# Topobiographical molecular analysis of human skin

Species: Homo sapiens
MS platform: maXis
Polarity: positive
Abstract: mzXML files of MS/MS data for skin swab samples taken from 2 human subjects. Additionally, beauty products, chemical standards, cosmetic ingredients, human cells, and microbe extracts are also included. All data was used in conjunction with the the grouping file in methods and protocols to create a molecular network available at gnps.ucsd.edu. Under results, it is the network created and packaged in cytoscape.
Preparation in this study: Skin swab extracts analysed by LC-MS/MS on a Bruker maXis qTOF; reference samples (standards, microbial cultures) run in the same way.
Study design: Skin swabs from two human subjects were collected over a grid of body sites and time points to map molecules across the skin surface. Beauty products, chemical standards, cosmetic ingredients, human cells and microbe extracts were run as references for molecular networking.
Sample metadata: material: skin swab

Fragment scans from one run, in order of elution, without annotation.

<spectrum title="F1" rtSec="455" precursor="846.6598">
<masses>115.108 173.156 231.192 273.952 289.234 721.508 780.402 808.003 808.983 846.655</masses>
<heights>0.09 0.13 0.10 0.06 0.09 0.10 0.06 0.06 0.08 1.00</heights>
</spectrum>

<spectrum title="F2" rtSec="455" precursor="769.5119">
<masses>123.117 126.100 396.276 412.092 523.284 672.523 673.528 674.527 677.477 747.513</masses>
<heights>0.05 0.06 0.05 0.05 0.07 0.89 0.31 0.06 1.00 0.05</heights>
</spectrum>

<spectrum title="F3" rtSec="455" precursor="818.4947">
<masses>438.244 717.556 718.554 719.560 721.504 722.509 723.513 737.475 801.455 802.461</masses>
<heights>0.03 0.08 0.05 0.06 1.00 0.50 0.13 0.03 0.06 0.05</heights>
</spectrum>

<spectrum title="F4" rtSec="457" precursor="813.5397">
<masses>177.114 309.279 310.283 441.226 559.599 716.548 717.556 721.503 722.511 811.570</masses>
<heights>0.12 0.33 0.09 0.31 0.09 1.00 0.33 0.54 0.17 0.10</heights>
</spectrum>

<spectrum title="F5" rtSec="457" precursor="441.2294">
<masses>121.102 151.097 170.117 188.128 206.140 314.307 423.359 439.315 441.225</masses>
<heights>0.02 0.04 0.02 0.71 0.16 0.03 0.02 0.06 1.00</heights>
</spectrum>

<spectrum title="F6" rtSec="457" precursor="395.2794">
<masses>107.071 174.990 313.167 331.179 333.171 349.187 351.190 367.196 393.298 395.276</masses>
<heights>0.37 0.20 0.54 0.53 0.18 0.57 0.23 0.55 0.73 1.00</heights>
</spectrum>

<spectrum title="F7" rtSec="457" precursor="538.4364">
<masses>179.104 265.162 279.227 283.263 284.268 285.270 521.400 522.404 535.362 538.429</masses>
<heights>0.06 0.07 0.08 1.00 0.26 0.06 0.30 0.12 0.07 0.17</heights>
</spectrum>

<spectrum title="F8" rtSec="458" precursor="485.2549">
<masses>142.937 187.098 441.226 442.229 443.224 469.337 482.314 482.372 483.369 485.251</masses>
<heights>0.05 0.03 0.11 0.10 0.04 0.03 0.03 0.05 0.04 1.00</heights>
</spectrum>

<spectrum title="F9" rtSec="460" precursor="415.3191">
<masses>107.072 175.139 187.024 233.177 317.306 334.332 339.286 396.428 397.262 398.268</masses>
<heights>0.27 0.27 0.28 0.48 1.00 0.27 0.43 0.26 0.72 0.26</heights>
</spectrum>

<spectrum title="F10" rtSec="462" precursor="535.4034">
<masses>144.077 201.158 283.263 471.188 526.887 527.390 529.353 529.853 533.360 535.397</masses>
<heights>0.10 0.09 0.12 0.14 0.41 0.33 0.12 0.16 0.15 1.00</heights>
</spectrum>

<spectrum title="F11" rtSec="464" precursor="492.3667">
<masses>113.062 121.065 133.088 147.113 149.134 177.105 215.183 370.720 489.349 492.365</masses>
<heights>0.03 0.03 0.06 0.04 0.02 0.05 0.04 0.02 0.04 1.00</heights>
</spectrum>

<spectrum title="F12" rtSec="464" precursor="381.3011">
<masses>132.995 189.005 337.161 339.181 340.185 341.179 357.193 359.185 379.280 381.297</masses>
<heights>0.09 0.13 0.13 0.29 0.15 0.12 0.29 0.15 0.26 1.00</heights>
</spectrum>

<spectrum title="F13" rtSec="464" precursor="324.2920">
<masses>135.119 153.127 163.150 181.157 191.179 199.172 247.242 265.254 266.256 283.261</masses>
<heights>0.15 0.16 0.15 0.23 0.15 0.15 0.39 1.00 0.17 0.25</heights>
</spectrum>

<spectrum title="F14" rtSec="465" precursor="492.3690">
<masses>133.084 137.107 144.082 161.122 166.124 177.112 199.131 257.224 353.283 492.366</masses>
<heights>0.03 0.03 0.02 0.02 0.02 0.05 0.03 0.03 0.04 1.00</heights>
</spectrum>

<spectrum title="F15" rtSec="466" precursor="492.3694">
<masses>95.084 115.054 125.096 133.100 147.116 149.139 157.120 274.225 489.348 490.773</masses>
<heights>0.44 0.48 0.72 0.74 0.44 0.46 0.44 0.63 1.00 0.46</heights>
</spectrum>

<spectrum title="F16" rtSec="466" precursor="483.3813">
<masses>159.120 177.109 195.119 289.021 294.290 339.221 441.323 480.342 481.360 483.379</masses>
<heights>0.12 0.08 0.11 0.09 0.09 0.08 0.13 0.15 1.00 0.74</heights>
</spectrum>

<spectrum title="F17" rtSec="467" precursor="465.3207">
<masses>137.130 149.057 335.184 336.163 339.221 382.188 383.312 384.308 463.799 465.316</masses>
<heights>0.08 0.08 0.08 0.10 0.10 0.08 0.27 0.09 0.07 1.00</heights>
</spectrum>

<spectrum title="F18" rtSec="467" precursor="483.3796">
<masses>123.044 142.935 155.098 239.145 265.256 339.287 405.355 480.361 481.361 483.380</masses>
<heights>0.10 0.13 0.10 0.14 0.12 0.11 0.19 0.20 1.00 0.90</heights>
</spectrum>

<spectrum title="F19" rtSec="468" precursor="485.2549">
<masses>95.084 142.938 195.120 196.126 405.299 405.353 482.369 483.228 483.374 485.251</masses>
<heights>0.01 0.04 0.04 0.01 0.02 0.01 0.03 0.01 0.13 1.00</heights>
</spectrum>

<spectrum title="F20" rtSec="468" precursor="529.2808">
<masses>141.930 142.937 165.087 354.253 371.256 436.327 450.411 485.256 526.369 529.275</masses>
<heights>0.06 0.07 0.05 0.07 0.07 0.06 0.06 0.14 0.06 1.00</heights>
</spectrum>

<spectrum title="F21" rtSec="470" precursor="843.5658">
<masses>142.937 405.292 406.296 485.250 486.255 487.253 488.251</masses>
<heights>0.06 0.03 0.02 1.00 0.32 0.13 0.03</heights>
</spectrum>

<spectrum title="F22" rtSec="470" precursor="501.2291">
<masses>125.095 177.109 196.131 227.204 405.357 441.300 483.373 498.353 499.363 501.223</masses>
<heights>0.08 0.08 0.09 0.09 0.11 0.08 0.12 0.14 0.14 1.00</heights>
</spectrum>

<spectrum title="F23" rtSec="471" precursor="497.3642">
<masses>355.268 381.278 383.230 395.286 423.290 439.311 440.333 465.335 495.370 497.359</masses>
<heights>0.15 0.69 0.13 0.19 0.13 0.20 0.14 0.13 0.29 1.00</heights>
</spectrum>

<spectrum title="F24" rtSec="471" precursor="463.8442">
<masses>115.112 173.154 214.153 383.312 384.317 453.352 455.326 455.830 456.335 463.842</masses>
<heights>0.14 0.15 0.09 1.00 0.17 0.15 0.43 0.18 0.10 0.24</heights>
</spectrum>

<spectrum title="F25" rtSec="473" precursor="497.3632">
<masses>379.253 381.276 382.281 395.299 422.312 423.296 439.318 440.323 495.352 497.362</masses>
<heights>0.07 1.00 0.10 0.09 0.08 0.10 0.50 0.11 0.12 0.91</heights>
</spectrum>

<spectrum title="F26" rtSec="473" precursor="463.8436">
<masses>173.153 214.154 243.176 272.201 301.223 383.311 384.319 455.330 455.829 463.841</masses>
<heights>0.26 0.13 0.23 0.13 0.16 1.00 0.19 0.44 0.19 0.56</heights>
</spectrum>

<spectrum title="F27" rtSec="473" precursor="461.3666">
<masses>173.153 272.194 361.329 379.365 383.313 452.848 453.352 455.326 455.828 461.363</masses>
<heights>0.50 0.31 0.42 0.26 1.00 0.91 0.52 0.39 0.26 0.31</heights>
</spectrum>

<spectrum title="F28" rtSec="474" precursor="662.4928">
<masses>117.087 145.122 365.209 499.249 641.506 642.500 658.532 659.535 660.524 662.487</masses>
<heights>0.07 0.29 0.07 0.06 0.08 0.07 0.12 0.10 0.07 1.00</heights>
</spectrum>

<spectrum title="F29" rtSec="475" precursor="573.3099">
<masses>142.939 299.302 300.269 429.386 450.410 469.367 529.276 529.982 571.375 573.307</masses>
<heights>0.10 0.11 0.10 0.15 0.11 0.14 0.25 0.11 0.10 1.00</heights>
</spectrum>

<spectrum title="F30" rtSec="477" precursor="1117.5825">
<masses>105.032 177.090 255.160 377.193 529.283 545.230 617.329 745.336 999.491 1117.576</masses>
<heights>0.29 0.61 0.52 1.00 0.53 0.40 0.34 0.30 0.40 0.95</heights>
</spectrum>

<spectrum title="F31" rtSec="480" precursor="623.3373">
<masses>129.965 135.044 161.094 183.214 283.267 302.205 347.244 470.045 486.383 623.335</masses>
<heights>0.07 0.07 0.14 0.07 0.07 0.09 0.09 0.08 0.07 1.00</heights>
</spectrum>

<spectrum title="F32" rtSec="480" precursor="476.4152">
<masses>107.081 119.083 133.084 137.129 157.097 177.110 221.146 239.148 277.152 463.398</masses>
<heights>0.06 0.06 0.08 0.07 0.07 0.09 0.06 0.37 0.06 1.00</heights>
</spectrum>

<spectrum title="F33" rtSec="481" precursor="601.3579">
<masses>95.085 135.044 136.048 161.097 203.119 269.118 270.119 278.990 295.169 599.413</masses>
<heights>0.09 1.00 0.27 0.66 0.10 0.34 0.12 0.11 0.16 0.13</heights>
</spectrum>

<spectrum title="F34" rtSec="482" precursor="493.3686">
<masses>115.112 173.155 231.196 481.871 482.367 482.878 484.348 484.848 490.381 493.362</masses>
<heights>0.41 0.59 0.50 0.47 0.59 0.40 1.00 0.68 0.42 0.88</heights>
</spectrum>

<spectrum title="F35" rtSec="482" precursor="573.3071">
<masses>109.102 142.938 195.062 281.259 381.285 469.351 494.446 495.433 537.510 573.304</masses>
<heights>0.04 0.05 0.05 0.04 0.05 0.04 0.12 0.05 0.04 1.00</heights>
</spectrum>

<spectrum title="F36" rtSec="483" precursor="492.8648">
<masses>115.112 173.155 231.195 481.874 482.372 484.349 484.849 490.385 490.885 492.862</masses>
<heights>0.32 0.44 0.26 0.63 0.46 0.66 0.27 0.23 0.30 1.00</heights>
</spectrum>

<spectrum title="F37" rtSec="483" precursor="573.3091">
<masses>142.938 198.942 265.107 381.280 453.361 469.338 470.347 494.433 495.456 573.304</masses>
<heights>0.13 0.04 0.05 0.07 0.11 0.11 0.07 0.08 0.05 1.00</heights>
</spectrum>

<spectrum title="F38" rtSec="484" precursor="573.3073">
<masses>121.102 142.937 264.951 449.386 450.380 469.354 493.344 494.442 531.273 573.304</masses>
<heights>0.04 0.06 0.04 0.04 0.05 0.05 0.04 0.10 0.04 1.00</heights>
</spectrum>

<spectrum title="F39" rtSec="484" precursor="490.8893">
<masses>115.112 173.155 231.197 243.174 269.722 272.197 481.872 482.373 484.349 484.849</masses>
<heights>0.32 0.69 0.28 0.38 0.35 0.30 1.00 0.78 0.91 0.61</heights>
</spectrum>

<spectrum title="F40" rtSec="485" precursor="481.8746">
<masses>115.111 173.154 174.156 175.132 231.195 233.174 243.179 383.331 405.317 481.870</masses>
<heights>0.77 1.00 0.24 0.30 0.42 0.34 0.32 0.22 0.22 0.64</heights>
</spectrum>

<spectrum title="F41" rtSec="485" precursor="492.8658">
<masses>115.111 173.153 214.154 231.195 243.174 481.873 482.370 484.347 484.849 492.863</masses>
<heights>0.46 0.56 0.25 0.33 0.38 0.79 0.43 1.00 0.49 0.89</heights>
</spectrum>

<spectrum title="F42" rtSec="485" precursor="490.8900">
<masses>115.112 173.153 231.196 243.177 269.720 481.873 482.372 484.349 484.849 490.883</masses>
<heights>0.50 0.92 0.37 0.33 0.39 1.00 0.92 0.80 0.59 0.40</heights>
</spectrum>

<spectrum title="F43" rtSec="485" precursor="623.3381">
<masses>115.069 124.050 135.044 136.047 311.296 339.288 364.233 573.431 621.402 623.334</masses>
<heights>0.04 0.04 0.14 0.04 0.06 0.04 0.04 0.04 0.04 1.00</heights>
</spectrum>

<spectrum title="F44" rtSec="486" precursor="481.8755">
<masses>115.112 173.153 214.151 231.195 233.176 241.201 289.239 383.334 479.354 481.872</masses>
<heights>0.57 1.00 0.56 0.68 0.48 0.33 0.49 0.33 0.31 0.79</heights>
</spectrum>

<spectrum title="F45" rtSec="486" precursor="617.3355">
<masses>135.045 239.084 471.363 497.381 499.379 513.380 537.378 538.458 539.482 617.331</masses>
<heights>0.05 0.06 0.04 0.10 0.03 0.04 0.04 0.05 0.04 1.00</heights>
</spectrum>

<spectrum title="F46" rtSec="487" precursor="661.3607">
<masses>129.057 142.937 239.086 265.103 467.367 494.913 513.371 541.409 542.408 661.355</masses>
<heights>0.05 0.12 0.05 0.06 0.06 0.05 0.06 0.15 0.08 1.00</heights>
</spectrum>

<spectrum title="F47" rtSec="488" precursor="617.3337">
<masses>133.084 237.082 239.086 275.164 309.184 497.382 513.377 537.434 538.460 617.328</masses>
<heights>0.04 0.04 0.04 0.04 0.04 0.06 0.05 0.06 0.12 1.00</heights>
</spectrum>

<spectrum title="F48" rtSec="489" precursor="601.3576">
<masses>135.045 161.063 161.096 189.054 190.058 215.104 256.109 295.099 471.216 472.217</masses>
<heights>0.21 0.15 0.31 1.00 0.30 0.13 0.20 0.25 0.94 0.49</heights>
</spectrum>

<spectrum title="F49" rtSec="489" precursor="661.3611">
<masses>177.114 239.086 265.104 541.407 542.413 557.410 653.944 658.483 659.475 661.356</masses>
<heights>0.03 0.04 0.05 0.12 0.03 0.04 0.02 0.02 0.05 1.00</heights>
</spectrum>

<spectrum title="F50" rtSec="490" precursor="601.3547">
<masses>135.045 141.115 161.095 189.057 215.107 256.110 295.098 296.099 471.215 472.219</masses>
<heights>0.47 0.14 0.31 0.26 0.43 0.55 0.74 0.20 1.00 0.40</heights>
</spectrum>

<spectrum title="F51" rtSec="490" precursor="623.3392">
<masses>117.074 141.114 186.958 199.127 221.138 231.162 280.263 511.204 554.428 623.336</masses>
<heights>0.09 0.09 0.09 0.09 0.14 0.09 0.09 0.12 0.10 1.00</heights>
</spectrum>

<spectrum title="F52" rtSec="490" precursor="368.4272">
<masses>107.965 116.988 141.116 247.067 324.315 335.242 365.121 366.146 366.412 368.426</masses>
<heights>0.05 0.05 0.05 0.05 0.08 0.06 0.05 0.08 0.11 1.00</heights>
</spectrum>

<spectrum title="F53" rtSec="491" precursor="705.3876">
<masses>151.036 195.059 239.086 283.113 327.150 585.432 586.440 604.447 605.439 705.382</masses>
<heights>0.03 0.04 0.06 0.05 0.04 0.33 0.13 0.06 0.03 1.00</heights>
</spectrum>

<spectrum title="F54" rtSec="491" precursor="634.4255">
<masses>141.113 199.119 327.200 537.431 538.433 554.462 555.468 556.470 559.419 628.958</masses>
<heights>0.29 0.06 0.09 0.22 0.13 1.00 0.30 0.07 0.40 0.11</heights>
</spectrum>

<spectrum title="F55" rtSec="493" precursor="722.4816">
<masses>211.010 547.861 625.488 626.523 627.517 642.516 643.515 644.521 647.471 685.429</masses>
<heights>0.05 0.05 0.13 0.12 0.05 1.00 0.26 0.06 0.15 0.06</heights>
</spectrum>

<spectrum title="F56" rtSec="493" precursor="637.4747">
<masses>357.289 554.462 555.465 556.448 556.488 559.414 560.418 629.456 631.434 637.466</masses>
<heights>0.09 0.20 0.10 0.07 0.07 1.00 0.27 0.08 0.07 0.80</heights>
</spectrum>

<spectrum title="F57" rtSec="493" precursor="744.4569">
<masses>239.088 585.416 629.455 643.515 647.470 648.473 649.474 663.438 669.528</masses>
<heights>0.03 0.02 0.08 0.02 1.00 0.33 0.10 0.05 0.02</heights>
</spectrum>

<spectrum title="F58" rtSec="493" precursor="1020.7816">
<masses>115.112 117.090 173.152 173.196 231.199 308.245 529.350 1003.742 1004.755 1020.775</masses>
<heights>0.05 0.09 0.14 0.03 0.07 0.03 0.03 0.06 0.04 1.00</heights>
</spectrum>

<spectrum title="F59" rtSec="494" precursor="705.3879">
<masses>239.085 265.108 541.400 585.434 586.439 587.445 604.446 625.438 625.487 705.382</masses>
<heights>0.04 0.02 0.03 0.25 0.07 0.04 0.03 0.03 0.05 1.00</heights>
</spectrum>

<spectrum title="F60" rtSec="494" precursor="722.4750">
<masses>227.200 625.492 626.524 627.477 627.534 642.515 643.517 647.464 707.444 714.495</masses>
<heights>0.10 0.24 0.17 0.09 0.18 1.00 0.73 0.33 0.10 0.11</heights>
</spectrum>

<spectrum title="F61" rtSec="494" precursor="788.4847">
<masses>227.199 283.100 423.307 673.485 688.536 691.493 692.500 693.498 771.434 786.532</masses>
<heights>0.05 0.05 0.05 0.07 0.05 1.00 0.44 0.13 0.05 0.07</heights>
</spectrum>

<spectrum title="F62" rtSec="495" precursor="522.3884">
<masses>115.112 173.153 510.892 511.394 511.892 513.371 513.870 519.403 519.907 522.384</masses>
<heights>0.35 0.72 0.62 0.79 0.39 0.76 0.45 0.54 0.74 1.00</heights>
</spectrum>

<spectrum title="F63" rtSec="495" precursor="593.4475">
<masses>146.093 177.110 291.287 399.832 423.327 424.821 584.932 585.433 587.914 593.444</masses>
<heights>0.10 0.10 0.06 0.06 0.06 0.06 0.10 0.12 0.08 1.00</heights>
</spectrum>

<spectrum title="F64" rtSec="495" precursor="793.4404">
<masses>117.093 497.359 577.520 629.453 673.482 674.488 691.501 692.494 693.507 793.433</masses>
<heights>0.03 0.03 0.03 0.06 0.29 0.11 0.04 0.07 0.04 1.00</heights>
</spectrum>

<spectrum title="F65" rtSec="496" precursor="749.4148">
<masses>239.089 288.143 405.287 629.459 630.456 648.469 649.475 669.488 670.541 749.407</masses>
<heights>0.04 0.04 0.04 0.65 0.14 0.06 0.04 0.05 0.06 1.00</heights>
</spectrum>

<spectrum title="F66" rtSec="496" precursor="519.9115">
<masses>115.111 173.153 231.196 269.720 510.891 511.395 511.894 513.369 513.873 519.906</masses>
<heights>0.20 0.44 0.20 0.23 1.00 0.67 0.26 0.81 0.28 0.57</heights>
</spectrum>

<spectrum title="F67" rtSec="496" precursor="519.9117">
<masses>115.110 173.153 269.718 272.197 510.892 511.393 511.894 513.368 513.871 519.905</masses>
<heights>0.20 0.34 0.17 0.15 1.00 0.65 0.24 0.42 0.30 0.54</heights>
</spectrum>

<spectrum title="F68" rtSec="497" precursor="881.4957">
<masses>283.270 371.175 467.325 750.401 761.533 762.540 780.554 781.553 793.428 881.486</masses>
<heights>0.11 0.09 0.09 0.10 0.19 0.23 0.10 0.20 0.09 1.00</heights>
</spectrum>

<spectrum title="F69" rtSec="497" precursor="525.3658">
<masses>173.153 243.173 513.370 513.871 514.373 521.882 522.386 522.887 523.387 525.367</masses>
<heights>0.31 0.21 0.32 0.58 0.30 0.85 1.00 0.88 0.35 0.46</heights>
</spectrum>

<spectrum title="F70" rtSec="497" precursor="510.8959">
<masses>115.112 117.092 173.153 214.156 231.196 233.176 269.721 289.236 298.739 510.893</masses>
<heights>0.30 0.30 1.00 0.31 0.39 0.28 0.40 0.26 0.37 0.62</heights>
</spectrum>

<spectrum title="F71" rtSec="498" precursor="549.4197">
<masses>133.085 254.148 540.904 541.401 541.909 543.378 543.882 544.386 547.421 549.414</masses>
<heights>0.14 0.05 0.32 0.23 0.11 0.08 0.06 0.05 0.06 1.00</heights>
</spectrum>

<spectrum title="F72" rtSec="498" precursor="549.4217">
<masses>115.964 133.085 146.101 539.515 540.904 541.404 541.906 543.385 547.403 549.417</masses>
<heights>0.09 0.17 0.08 0.09 0.37 0.16 0.09 0.13 0.09 1.00</heights>
</spectrum>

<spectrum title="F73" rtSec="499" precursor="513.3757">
<masses>115.111 117.092 173.152 174.158 175.135 185.129 231.195 233.176 289.238 425.334</masses>
<heights>0.58 0.21 1.00 0.14 0.19 0.17 0.47 0.33 0.19 0.13</heights>
</spectrum>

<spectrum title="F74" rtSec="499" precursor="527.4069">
<masses>133.087 518.889 519.391 519.891 521.369 524.360 524.864 525.363 525.866 527.403</masses>
<heights>0.15 0.51 0.38 0.27 0.44 0.91 0.87 0.60 0.16 1.00</heights>
</spectrum>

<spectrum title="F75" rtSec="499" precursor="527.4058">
<masses>133.088 518.892 519.392 519.892 521.367 521.876 524.361 524.861 525.362 527.402</masses>
<heights>0.10 0.45 0.38 0.10 0.16 0.16 0.66 0.48 0.25 1.00</heights>
</spectrum>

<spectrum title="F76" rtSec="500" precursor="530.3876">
<masses>518.886 519.388 519.897 521.366 521.870 522.371 527.405 527.901 528.407 530.383</masses>
<heights>0.66 0.32 0.24 0.37 0.34 0.22 1.00 0.78 0.37 0.75</heights>
</spectrum>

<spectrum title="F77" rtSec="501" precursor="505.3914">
<masses>105.068 133.086 496.874 497.378 497.877 498.374 499.354 499.854 500.360 505.387</masses>
<heights>0.10 0.12 0.70 0.46 0.15 0.16 0.34 0.15 0.15 1.00</heights>
</spectrum>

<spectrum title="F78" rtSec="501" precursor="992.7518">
<masses>169.077 179.032 184.897 341.330 385.366 439.310 487.315 976.728 989.653 992.740</masses>
<heights>0.14 0.16 0.17 0.12 0.14 0.12 0.13 0.13 0.15 1.00</heights>
</spectrum>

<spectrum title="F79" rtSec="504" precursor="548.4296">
<masses>115.114 173.151 269.717 539.915 540.411 540.915 541.417 542.384 542.891 548.426</masses>
<heights>0.16 0.18 0.26 0.50 0.54 0.18 0.16 0.28 0.15 1.00</heights>
</spectrum>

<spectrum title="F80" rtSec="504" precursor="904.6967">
<masses>133.087 143.003 177.112 199.231 244.057 265.162 414.218 534.169 887.663 904.693</masses>
<heights>0.10 0.06 0.07 0.07 0.06 0.06 0.06 0.06 0.14 1.00</heights>
</spectrum>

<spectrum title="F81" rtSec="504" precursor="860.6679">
<masses>133.085 241.227 465.385 745.325 843.638 845.622 846.331 856.070 858.557 860.665</masses>
<heights>0.10 0.09 0.08 0.07 0.21 0.11 0.08 0.08 0.08 1.00</heights>
</spectrum>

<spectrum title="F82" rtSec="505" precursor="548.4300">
<masses>115.111 173.154 269.716 327.757 539.911 540.414 540.917 542.393 542.892 548.426</masses>
<heights>0.14 0.24 0.12 0.12 0.66 0.62 0.22 0.23 0.15 1.00</heights>
</spectrum>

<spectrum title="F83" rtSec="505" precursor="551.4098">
<masses>173.153 231.195 539.912 540.413 542.392 542.886 548.427 548.926 549.428 551.406</masses>
<heights>0.32 0.20 1.00 0.46 0.36 0.22 0.71 0.85 0.48 0.98</heights>
</spectrum>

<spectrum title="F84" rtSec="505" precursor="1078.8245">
<masses>117.089 133.031 143.008 173.158 175.128 231.194 289.234 874.527 1061.747 1078.821</masses>
<heights>0.03 0.03 0.04 0.06 0.04 0.08 0.06 0.04 0.04 1.00</heights>
</spectrum>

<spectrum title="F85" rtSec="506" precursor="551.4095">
<masses>173.153 539.912 540.415 540.915 542.389 542.889 548.425 548.928 549.431 551.406</masses>
<heights>0.39 0.64 0.57 0.24 0.40 0.23 0.52 0.51 0.47 1.00</heights>
</spectrum>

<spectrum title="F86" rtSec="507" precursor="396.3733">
<masses>95.085 107.086 117.069 133.104 145.100 159.113 213.158 215.181 297.260 396.373</masses>
<heights>0.42 0.34 0.44 0.48 1.00 0.26 0.33 0.25 0.24 0.93</heights>
</spectrum>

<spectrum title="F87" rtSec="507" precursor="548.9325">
<masses>115.112 173.154 231.196 269.719 539.913 540.414 540.916 542.391 542.892 548.927</masses>
<heights>0.21 0.42 0.22 0.17 1.00 0.79 0.28 0.36 0.19 0.88</heights>
</spectrum>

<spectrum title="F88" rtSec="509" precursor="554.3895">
<masses>173.154 214.154 542.394 542.891 543.394 550.904 551.406 551.905 552.409 554.384</masses>
<heights>0.15 0.15 0.20 0.34 0.18 0.87 1.00 0.64 0.19 0.51</heights>
</spectrum>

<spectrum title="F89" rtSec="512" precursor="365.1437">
<masses>105.070 107.963 123.044 135.117 137.128 143.017 168.008 319.292 321.278 363.316</masses>
<heights>0.92 0.87 0.79 1.00 1.00 0.87 0.79 0.87 0.83 0.83</heights>
</spectrum>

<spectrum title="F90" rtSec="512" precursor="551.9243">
<masses>173.153 231.194 539.913 540.414 540.914 542.391 542.893 548.428 548.927 549.429</masses>
<heights>0.52 0.38 0.45 0.75 0.53 1.00 0.42 0.47 0.74 0.44</heights>
</spectrum>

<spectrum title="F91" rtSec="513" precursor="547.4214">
<masses>115.112 173.154 231.196 233.174 269.717 299.235 539.910 540.414 542.395 547.422</masses>
<heights>0.23 0.39 0.18 0.25 0.17 0.19 1.00 0.56 0.25 0.34</heights>
</spectrum>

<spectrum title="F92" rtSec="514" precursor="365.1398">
<masses>107.070 140.991 151.090 169.015 169.066 174.993 182.107 184.884 363.312 365.135</masses>
<heights>0.05 0.05 0.05 0.06 0.05 0.06 0.06 0.06 0.06 1.00</heights>
</spectrum>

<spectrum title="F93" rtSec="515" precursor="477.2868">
<masses>147.116 273.182 277.148 396.118 397.326 398.329 459.301 460.296 475.327 477.284</masses>
<heights>0.08 0.05 0.12 0.06 1.00 0.24 0.06 0.12 0.07 0.15</heights>
</spectrum>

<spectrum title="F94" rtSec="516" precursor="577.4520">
<masses>115.113 173.154 233.177 298.746 568.933 569.435 569.937 571.409 571.909 577.447</masses>
<heights>0.08 0.08 0.11 0.08 0.45 0.22 0.19 0.22 0.12 1.00</heights>
</spectrum>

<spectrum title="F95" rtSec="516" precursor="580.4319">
<masses>115.112 173.154 568.935 569.435 569.940 571.910 577.447 577.950 578.449 580.427</masses>
<heights>0.23 0.26 0.19 0.45 0.15 0.22 0.55 0.82 0.55 1.00</heights>
</spectrum>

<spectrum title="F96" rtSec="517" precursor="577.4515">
<masses>115.111 173.154 298.740 327.762 568.933 569.437 569.938 571.412 571.911 577.448</masses>
<heights>0.07 0.18 0.07 0.06 0.36 0.32 0.11 0.11 0.09 1.00</heights>
</spectrum>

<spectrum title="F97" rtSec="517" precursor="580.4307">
<masses>173.155 568.936 569.435 569.933 571.413 571.912 577.447 577.948 578.448 580.426</masses>
<heights>0.21 0.27 0.30 0.18 0.16 0.19 0.50 0.69 0.44 1.00</heights>
</spectrum>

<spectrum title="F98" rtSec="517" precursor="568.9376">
<masses>115.111 117.091 173.154 175.133 214.157 231.196 269.718 291.216 298.742 568.935</masses>
<heights>0.50 0.28 0.69 0.35 0.28 0.36 0.37 0.29 0.27 1.00</heights>
</spectrum>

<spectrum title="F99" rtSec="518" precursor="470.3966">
<masses>107.085 109.069 109.102 151.090 183.136 323.297 355.285 375.352 466.457 468.020</masses>
<heights>0.81 0.85 0.92 0.85 0.81 1.00 0.92 0.85 0.85 1.00</heights>
</spectrum>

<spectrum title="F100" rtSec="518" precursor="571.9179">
<masses>115.112 173.153 231.196 233.173 243.177 301.216 568.934 569.438 569.935 571.913</masses>
<heights>0.43 1.00 0.54 0.30 0.28 0.30 0.71 0.95 0.38 0.47</heights>
</spectrum>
